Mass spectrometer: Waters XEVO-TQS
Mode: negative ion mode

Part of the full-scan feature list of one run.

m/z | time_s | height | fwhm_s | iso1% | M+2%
303.323 | 259 | 3.6e6 | 113 | - | -
298.714 | 259 | 3.4e6 | 66 | - | -
292.505 | 259 | 3.3e6 | 87 | - | -
296.538 | 259 | 3.3e6 | 211 | - | -
301.851 | 259 | 2.7e6 | 82 | - | -
221.444 | 259 | 2.3e6 | 37 | - | -
296.410 | 259 | 2.3e6 | 18 | - | -
203.710 | 262 | 2.1e7 | 187 | - | -
206.079 | 262 | 1.7e7 | 140 | - | -
205.567 | 262 | 1.6e7 | 166 | - | -
312.734 | 262 | 4.8e6 | 79 | - | -
303.836 | 262 | 4.7e6 | 95 | - | -
294.361 | 262 | 4.4e6 | 84 | - | -
294.297 | 262 | 3.4e6 | 58 | - | -
305.884 | 262 | 2.8e6 | 108 | - | -
305.564 | 262 | 2.8e6 | 113 | - | -
294.169 | 262 | 2.6e6 | 18 | - | -
301.467 | 262 | 2.5e6 | 58 | - | -
200.637 | 265 | 3.8e6 | 24 | - | -
303.259 | 265 | 3.2e6 | 203 | - | -
298.650 | 265 | 3.1e6 | 50 | - | -
255.822 | 265 | 2.7e6 | 21 | - | -
311.518 | 265 | 2.4e6 | 18 | - | -
295.001 | 267 | 3.6e6 | 42 | - | -
292.953 | 267 | 3.5e6 | 155 | - | -
256.462 | 267 | 3.1e6 | 24 | - | -
304.028 | 267 | 2.6e6 | 61 | - | -
208.128 | 270 | 3.7e6 | 153 | - | -
305.820 | 270 | 3.3e6 | 84 | - | -
294.873 | 273 | 4.8e6 | 29 | - | -
294.681 | 273 | 4.4e6 | 55 | - | -
298.842 | 273 | 3.4e6 | 113 | - | -
301.339 | 273 | 2.7e6 | 71 | - | -
150.509 | 273 | 2.5e6 | 29 | - | -
478.339 | 275 | 3.6e6 | 63 | - | -
223.365 | 275 | 3.5e6 | 34 | - | -
305.308 | 275 | 3.1e6 | 79 | - | -
296.346 | 275 | 2.4e6 | 18 | - | -
127.652 | 275 | 2.2e6 | 42 | - | -
294.489 | 278 | 5.1e6 | 32 | - | -
301.787 | 278 | 3.3e6 | 47 | - | -
256.334 | 278 | 2.6e6 | 45 | - | -
303.131 | 278 | 2.4e6 | 53 | - | -
207.360 | 280 | 3.3e6 | 148 | - | -
312.798 | 280 | 3.1e6 | 161 | - | -
255.630 | 280 | 2.9e6 | 103 | - | -
208.192 | 280 | 2.9e6 | 95 | - | -
127.909 | 280 | 2.8e6 | 53 | - | -
304.860 | 280 | 2.8e6 | 42 | - | -
301.211 | 280 | 2.4e6 | 55 | - | -
224.069 | 283 | 3.1e6 | 116 | - | -
256.398 | 283 | 2.9e6 | 97 | - | -
478.595 | 283 | 2.6e6 | 45 | - | -
478.531 | 283 | 2.3e6 | 16 | - | -
225.605 | 286 | 2.3e6 | 32 | - | -
204.223 | 288 | 7.5e6 | 132 | - | -
147.051 | 288 | 2.2e6 | 24 | - | -
304.028 | 291 | 2.9e6 | 63 | - | -
314.398 | 291 | 2.6e6 | 21 | - | -
314.206 | 291 | 2.5e6 | 18 | - | -
147.179 | 291 | 2.5e6 | 40 | - | -
284.502 | 291 | 2.3e6 | 26 | - | -
314.847 | 294 | 2.2e6 | 76 | - | -
207.488 | 296 | 4.5e6 | 47 | - | -
221.508 | 296 | 2.7e6 | 90 | - | -
146.987 | 296 | 2.4e6 | 45 | - | -
255.950 | 296 | 2.3e6 | 76 | - | -
256.142 | 296 | 2.2e6 | 100 | - | -
450.686 | 299 | 2.8e6 | 45 | - | -
292.569 | 302 | 3.0e6 | 129 | - | -
223.237 | 302 | 2.8e6 | 13 | - | -
223.493 | 302 | 2.7e6 | 13 | - | -
221.764 | 304 | 3.4e6 | 61 | - | -
314.462 | 304 | 2.6e6 | 26 | - | -
314.398 | 312 | 2.8e6 | 34 | - | -
223.749 | 312 | 2.5e6 | 82 | - | -
256.206 | 315 | 3.3e6 | 87 | - | -
146.667 | 315 | 2.4e6 | 45 | - | -
301.851 | 317 | 2.8e6 | 18 | - | -
121.122 | 317 | 2.5e6 | 50 | - | -
301.659 | 317 | 2.4e6 | 24 | - | -
312.222 | 320 | 3.2e6 | 50 | - | -
256.270 | 320 | 2.8e6 | 63 | - | -
221.892 | 320 | 2.3e6 | 37 | - | -
283.990 | 323 | 2.2e6 | 50 | - | -
165.234 | 325 | 3.7e6 | 29 | - | -
292.441 | 325 | 2.6e6 | 137 | - | -
210.753 | 328 | 7.8e6 | 26 | - | -
165.042 | 328 | 6.3e6 | 37 | - | -
164.786 | 328 | 5.8e6 | 32 | - | -
210.561 | 328 | 5.0e6 | 32 | - | -
165.106 | 328 | 4.2e6 | 26 | - | -
164.658 | 328 | 3.8e6 | 53 | - | -
284.310 | 328 | 3.6e6 | 55 | - | -
325.537 | 328 | 2.3e6 | 132 | - | -
127.909 | 328 | 2.2e6 | 74 | - | -
210.881 | 330 | 8.6e6 | 26 | - | -
211.201 | 330 | 7.0e6 | 26 | - | -
164.722 | 330 | 6.3e6 | 16 | - | -
164.978 | 330 | 5.4e6 | 42 | - | -
164.914 | 330 | 4.9e6 | 45 | - | -
165.170 | 330 | 4.9e6 | 42 | - | -
121.058 | 330 | 2.7e6 | 34 | - | -
126.244 | 330 | 2.5e6 | 76 | - | -
305.372 | 330 | 2.4e6 | 87 | - | -
172.852 | 330 | 2.3e6 | 16 | - | -
165.362 | 330 | 2.2e6 | 29 | - | -
211.009 | 333 | 9.5e6 | 29 | - | -
211.265 | 333 | 6.8e6 | 24 | - | -
164.850 | 333 | 5.0e6 | 45 | - | -
211.393 | 333 | 4.5e6 | 29 | - | -
164.593 | 333 | 4.0e6 | 45 | - | -
164.529 | 333 | 3.7e6 | 53 | - | -
211.457 | 333 | 3.2e6 | 29 | - | -
211.521 | 333 | 3.2e6 | 13 | - | -
211.649 | 333 | 2.5e6 | 18 | - | -
477.891 | 333 | 2.5e6 | 171 | - | -
211.073 | 336 | 9.7e6 | 26 | - | -
210.945 | 336 | 9.2e6 | 21 | - | -
211.137 | 336 | 9.2e6 | 18 | - | -
210.817 | 336 | 9.0e6 | 21 | - | -
210.689 | 336 | 6.6e6 | 21 | - | -
210.625 | 336 | 5.8e6 | 21 | - | -
210.497 | 336 | 5.5e6 | 32 | - | -
211.777 | 336 | 3.6e6 | 16 | - | -
211.713 | 336 | 3.5e6 | 13 | - | -
121.186 | 336 | 3.3e6 | 26 | - | -
210.433 | 336 | 2.9e6 | 21 | - | -
211.329 | 338 | 5.6e6 | 24 | - | -
221.828 | 338 | 3.0e6 | 18 | - | -
120.994 | 338 | 2.4e6 | 53 | - | -
146.795 | 341 | 2.7e6 | 32 | - | -
310.493 | 341 | 2.4e6 | 42 | - | -
174.773 | 341 | 2.3e6 | 40 | - | -
292.889 | 344 | 3.1e6 | 132 | - | -
478.275 | 344 | 2.7e6 | 55 | - | -
125.348 | 344 | 2.6e6 | 29 | - | -
297.178 | 344 | 2.5e6 | 137 | - | -
314.847 | 344 | 2.3e6 | 32 | - | -
283.798 | 344 | 2.3e6 | 53 | - | -
314.975 | 349 | 3.7e6 | 13 | - | -
150.637 | 349 | 2.9e6 | 47 | - | -
296.282 | 349 | 2.6e6 | 24 | - | -
284.374 | 349 | 2.5e6 | 47 | - | -
165.298 | 352 | 3.1e6 | 55 | - | -
223.493 | 352 | 2.3e6 | 34 | - | -
282.582 | 352 | 2.3e6 | 82 | - | -
294.425 | 354 | 4.2e6 | 42 | - | -
121.186 | 354 | 2.4e6 | 24 | - | -
293.017 | 354 | 2.3e6 | 74 | - | -
477.763 | 357 | 2.9e6 | 42 | - | -
175.093 | 357 | 2.9e6 | 24 | - | -
301.787 | 359 | 2.2e6 | 63 | - | -
292.761 | 362 | 2.8e6 | 224 | - | -
172.916 | 362 | 2.4e6 | 103 | - | -
172.852 | 362 | 2.3e6 | 53 | - | -
294.745 | 365 | 3.7e6 | 47 | - | -
295.129 | 365 | 2.7e6 | 40 | - | -
339.429 | 367 | 2.5e6 | 55 | - | -
146.667 | 367 | 2.2e6 | 29 | - | -
62.091 | 370 | 7.1e6 | 76 | - | -
146.859 | 370 | 3.0e6 | 13 | - | -
146.987 | 370 | 2.7e6 | 24 | - | -
301.915 | 370 | 2.2e6 | 26 | - | -
450.622 | 373 | 3.6e6 | 24 | - | -
292.697 | 375 | 3.8e6 | 58 | - | -
312.606 | 381 | 3.7e6 | 21 | - | -
324.513 | 381 | 3.5e6 | 24 | - | -
294.617 | 383 | 3.9e6 | 47 | - | -
116.320 | 383 | 3.2e6 | 32 | - | -
294.233 | 386 | 3.1e6 | 26 | - | -
339.493 | 386 | 2.6e6 | 50 | - | -
326.177 | 386 | 2.3e6 | 26 | - | -
294.809 | 388 | 4.8e6 | 45 | - | -
294.553 | 388 | 4.5e6 | 53 | - | -
338.597 | 388 | 2.7e6 | 34 | - | -
256.334 | 388 | 2.5e6 | 61 | - | -
120.802 | 391 | 3.1e6 | 34 | - | -
223.621 | 391 | 2.5e6 | 37 | - | -
147.179 | 391 | 2.2e6 | 61 | - | -
255.566 | 394 | 3.9e6 | 34 | - | -
293.017 | 396 | 2.7e6 | 69 | - | -
310.493 | 399 | 2.4e6 | 105 | - | -
284.566 | 399 | 2.4e6 | 24 | - | -
127.973 | 399 | 2.4e6 | 18 | - | -
147.115 | 402 | 2.2e6 | 26 | - | -
115.360 | 402 | 2.2e6 | 53 | - | -
301.595 | 404 | 3.1e6 | 13 | - | -
283.862 | 404 | 2.5e6 | 50 | - | -
255.886 | 404 | 2.2e6 | 61 | - | -
134.951 | 407 | 3.2e6 | 13 | - | -
223.813 | 410 | 2.7e6 | 8 | - | -
312.670 | 415 | 2.9e6 | 24 | - | -
118.945 | 420 | 3.5e6 | 37 | - | -
61.451 | 420 | 3.1e6 | 32 | - | -
478.531 | 420 | 2.4e6 | 95 | - | -
312.798 | 425 | 3.1e6 | 13 | - | -
450.878 | 425 | 2.3e6 | 26 | - | -
314.847 | 428 | 2.2e6 | 53 | - | -
312.478 | 433 | 2.5e6 | 103 | - | -
305.884 | 433 | 2.2e6 | 18 | - | -
314.782 | 436 | 2.5e6 | 18 | - | -
123.683 | 441 | 5.9e6 | 61 | - | -
305.244 | 441 | 2.2e6 | 21 | - | -
173.108 | 444 | 2.6e6 | 26 | - | -
312.286 | 444 | 2.5e6 | 42 | - | -
204.287 | 454 | 2.5e6 | 16 | - | -
292.312 | 457 | 2.7e6 | 34 | - | -
303.195 | 462 | 2.2e6 | 50 | - | -
132.902 | 465 | 5.5e6 | 24 | - | -
132.710 | 465 | 3.8e6 | 16 | - | -
133.094 | 465 | 3.4e6 | 34 | - | -
132.582 | 465 | 3.2e6 | 21 | - | -
210.945 | 465 | 2.6e6 | 34 | - | -
325.601 | 465 | 2.2e6 | 34 | - | -
96.921 | 468 | 5.2e7 | 11 | - | -
97.113 | 468 | 5.1e7 | 11 | - | -
96.729 | 468 | 5.1e7 | 11 | - | -
97.049 | 468 | 5.1e7 | 11 | - | -
96.665 | 468 | 4.9e7 | 8 | - | -
96.985 | 468 | 4.8e7 | 11 | - | -
96.537 | 468 | 3.4e7 | 11 | - | -
96.473 | 468 | 2.8e7 | 8 | - | -
97.305 | 468 | 1.5e7 | 18 | - | -
174.965 | 468 | 1.5e7 | 16 | - | -
175.029 | 468 | 1.1e7 | 13 | - | -
174.901 | 468 | 1.0e7 | 18 | - | -
175.157 | 468 | 9.3e6 | 16 | - | -
194.876 | 468 | 8.7e6 | 13 | - | -
194.940 | 468 | 8.1e6 | 11 | - | -
195.068 | 468 | 7.5e6 | 11 | - | -
194.812 | 468 | 7.4e6 | 13 | - | -
194.748 | 468 | 7.4e6 | 13 | - | -
195.004 | 468 | 6.8e6 | 13 | - | -
194.555 | 468 | 6.5e6 | 11 | - | -
194.491 | 468 | 6.2e6 | 13 | - | -
194.684 | 468 | 6.1e6 | 11 | - | -
194.619 | 468 | 5.6e6 | 11 | - | -
195.132 | 468 | 4.9e6 | 11 | - | -
194.427 | 468 | 4.4e6 | 8 | - | -
195.196 | 468 | 4.4e6 | 11 | - | -
196.604 | 468 | 2.9e6 | 21 | - | -
195.260 | 468 | 2.7e6 | 18 | - | -
194.363 | 468 | 2.6e6 | 21 | - | -
118.689 | 468 | 2.5e6 | 45 | - | -
324.705 | 470 | 7.3e6 | 18 | - | -
311.133 | 470 | 7.2e6 | 24 | - | -
311.070 | 470 | 6.2e6 | 37 | - | -
310.685 | 470 | 6.2e6 | 40 | - | -
311.326 | 470 | 5.8e6 | 24 | - | -
132.774 | 470 | 5.2e6 | 18 | - | -
132.838 | 470 | 3.9e6 | 50 | - | -
132.966 | 470 | 3.8e6 | 18 | - | -
133.030 | 470 | 3.6e6 | 24 | - | -
133.158 | 470 | 3.6e6 | 29 | - | -
210.881 | 470 | 3.5e6 | 24 | - | -
132.518 | 470 | 3.0e6 | 13 | - | -
133.223 | 470 | 3.0e6 | 18 | - | -
297.370 | 470 | 2.9e6 | 26 | - | -
312.542 | 470 | 2.8e6 | 21 | - | -
326.049 | 470 | 2.5e6 | 29 | - | -
292.633 | 473 | 4.1e6 | 13 | - | -
119.073 | 473 | 3.3e6 | 29 | - | -
132.646 | 473 | 3.3e6 | 21 | - | -
121.058 | 473 | 2.5e6 | 40 | - | -
165.042 | 475 | 4.2e6 | 24 | - | -
207.744 | 481 | 2.9e6 | 11 | - | -
164.465 | 481 | 2.5e6 | 90 | - | -
283.990 | 483 | 2.8e6 | 16 | - | -
206.271 | 483 | 2.6e6 | 37 | - | -
283.670 | 483 | 2.2e6 | 18 | - | -
61.579 | 486 | 5.1e6 | 18 | - | -
294.745 | 486 | 2.4e6 | 40 | - | -
164.593 | 491 | 3.1e6 | 42 | - | -
154.798 | 491 | 2.5e6 | 95 | - | -
78.866 | 496 | 3.5e6 | 16 | - | -
120.994 | 499 | 2.6e6 | 24 | - | -
324.513 | 499 | 2.2e6 | 42 | - | -
212.545 | 504 | 4.3e6 | 21 | - | -
196.988 | 507 | 2.2e6 | 32 | - | -
79.122 | 510 | 2.3e6 | 37 | - | -
292.761 | 510 | 2.3e6 | 13 | - | -
196.860 | 510 | 2.2e6 | 66 | - | -
78.738 | 512 | 2.7e6 | 47 | - | -
79.058 | 515 | 2.2e6 | 66 | - | -
172.532 | 523 | 3.0e6 | 53 | - | -
172.852 | 525 | 3.4e6 | 82 | - | -
95.256 | 528 | 4.3e6 | 66 | - | -
94.872 | 531 | 6.0e6 | 90 | - | -
95.192 | 531 | 5.4e6 | 71 | - | -
94.552 | 531 | 4.6e6 | 63 | - | -
205.247 | 531 | 2.4e6 | 66 | - | -
95.000 | 533 | 7.1e6 | 76 | - | -
172.916 | 533 | 3.8e6 | 42 | - | -
154.478 | 533 | 3.2e6 | 26 | - | -
173.236 | 533 | 2.5e6 | 66 | - | -
154.862 | 533 | 2.4e6 | 100 | - | -
154.670 | 536 | 2.3e6 | 40 | - | -
172.980 | 541 | 3.5e6 | 45 | - | -
154.734 | 541 | 3.3e6 | 24 | - | -
154.926 | 541 | 2.7e6 | 13 | - | -
172.404 | 541 | 2.2e6 | 61 | - | -
173.044 | 544 | 4.2e6 | 32 | - | -
172.788 | 544 | 4.2e6 | 66 | - | -
172.660 | 544 | 3.2e6 | 50 | - | -
95.320 | 544 | 2.6e6 | 76 | - | -
172.724 | 547 | 3.0e6 | 50 | - | -
173.108 | 549 | 4.2e6 | 29 | - | -
172.596 | 549 | 3.8e6 | 63 | - | -
293.017 | 549 | 2.2e6 | 47 | - | -
264.913 | 552 | 2.6e6 | 21 | - | -
232.967 | 554 | 2.3e6 | 24 | - | -
173.172 | 557 | 3.3e6 | 40 | - | -
119.265 | 557 | 2.9e6 | 18 | - | -
154.990 | 557 | 2.7e6 | 18 | - | -
94.744 | 560 | 5.4e6 | 134 | - | -
94.936 | 562 | 8.0e6 | 69 | - | -
95.128 | 562 | 6.0e6 | 100 | - | -
94.808 | 573 | 6.5e6 | 140 | - | -
95.064 | 573 | 5.8e6 | 148 | - | -
117.281 | 573 | 2.9e6 | 37 | - | -
94.680 | 578 | 5.4e6 | 126 | - | -
94.488 | 578 | 5.3e6 | 24 | - | -
94.424 | 581 | 2.5e6 | 103 | - | -
118.753 | 581 | 2.4e6 | 34 | - | -
293.145 | 583 | 2.3e6 | 16 | - | -
214.466 | 583 | 2.2e6 | 21 | - | -
77.073 | 586 | 2.4e6 | 87 | - | -
119.201 | 586 | 2.3e6 | 116 | - | -
76.817 | 586 | 2.3e6 | 42 | - | -
76.753 | 591 | 2.7e6 | 32 | - | -
269.138 | 597 | 2.7e6 | 34 | - | -
77.009 | 597 | 2.2e6 | 76 | - | -
269.202 | 602 | 2.5e6 | 29 | - | -
253.005 | 602 | 2.2e6 | 24 | - | -
119.009 | 605 | 3.8e6 | 16 | - | -
179.959 | 607 | 4.1e6 | 29 | - | -
327.330 | 607 | 3.1e6 | 61 | - | -
118.689 | 607 | 2.3e6 | 76 | - | -
179.895 | 607 | 2.3e6 | 34 | - | -
94.616 | 612 | 5.0e6 | 137 | - | -
281.237 | 612 | 2.8e6 | 32 | - | -
124.195 | 612 | 2.5e6 | 21 | - | -
118.945 | 615 | 2.6e6 | 190 | - | -
340.581 | 615 | 2.5e6 | 40 | - | -
179.703 | 615 | 2.4e6 | 24 | - | -
269.266 | 615 | 2.2e6 | 37 | - | -
180.023 | 618 | 3.4e6 | 34 | - | -
151.405 | 623 | 3.3e6 | 269 | - | -
280.789 | 623 | 2.6e6 | 29 | - | -
76.561 | 623 | 2.3e6 | 18 | - | -
267.025 | 623 | 2.2e6 | 21 | - | -
324.449 | 623 | 2.2e6 | 26 | - | -
179.831 | 626 | 3.2e6 | 13 | - | -
326.626 | 626 | 2.6e6 | 16 | - | -
284.758 | 626 | 2.3e6 | 69 | - | -
180.215 | 628 | 2.9e6 | 18 | - | -
281.365 | 628 | 2.7e6 | 37 | - | -
280.725 | 628 | 2.3e6 | 29 | - | -
76.753 | 628 | 2.2e6 | 42 | - | -
479.939 | 631 | 2.7e6 | 24 | - | -
298.010 | 631 | 2.4e6 | 34 | - | -
576.084 | 634 | 2.2e6 | 40 | - | -
297.498 | 636 | 4.3e6 | 26 | - | -
339.941 | 639 | 4.4e6 | 18 | - | -
280.917 | 639 | 3.3e6 | 171 | - | -
119.137 | 639 | 2.6e6 | 74 | - | -
227.078 | 639 | 2.3e6 | 45 | - | -
313.118 | 639 | 2.2e6 | 92 | - | -
327.138 | 641 | 3.0e6 | 76 | - | -
269.330 | 641 | 2.8e6 | 42 | - | -
266.897 | 641 | 2.5e6 | 13 | - | -
281.045 | 641 | 2.3e6 | 116 | - | -
125.796 | 644 | 3.5e6 | 79 | - | -
281.237 | 644 | 3.1e6 | 29 | - | -
338.468 | 644 | 2.9e6 | 79 | - | -
451.582 | 647 | 5.1e6 | 11 | - | -
281.173 | 647 | 2.8e6 | 66 | - | -
326.626 | 647 | 2.5e6 | 13 | - | -
422.008 | 647 | 2.2e6 | 32 | - | -
326.754 | 649 | 2.7e6 | 40 | - | -
179.767 | 649 | 2.3e6 | 13 | - | -
280.789 | 652 | 3.0e6 | 29 | - | -
452.222 | 652 | 2.6e6 | 74 | - | -
326.818 | 652 | 2.4e6 | 63 | - | -
479.107 | 655 | 5.2e6 | 40 | - | -
180.279 | 655 | 3.1e6 | 47 | - | -
284.950 | 655 | 3.0e6 | 13 | - | -
576.404 | 655 | 3.0e6 | 50 | - | -
296.858 | 657 | 8.1e6 | 216 | - | -
180.151 | 657 | 2.6e6 | 11 | - | -
340.837 | 660 | 3.0e6 | 34 | - | -
451.710 | 660 | 2.7e6 | 105 | - | -
451.966 | 663 | 2.2e6 | 82 | - | -
477.635 | 665 | 3.0e6 | 184 | - | -
146.731 | 665 | 2.4e6 | 47 | - | -
146.795 | 665 | 2.3e6 | 29 | - | -
326.177 | 668 | 6.2e6 | 132 | - | -
312.606 | 668 | 3.5e6 | 111 | - | -
280.981 | 668 | 2.7e6 | 169 | - | -
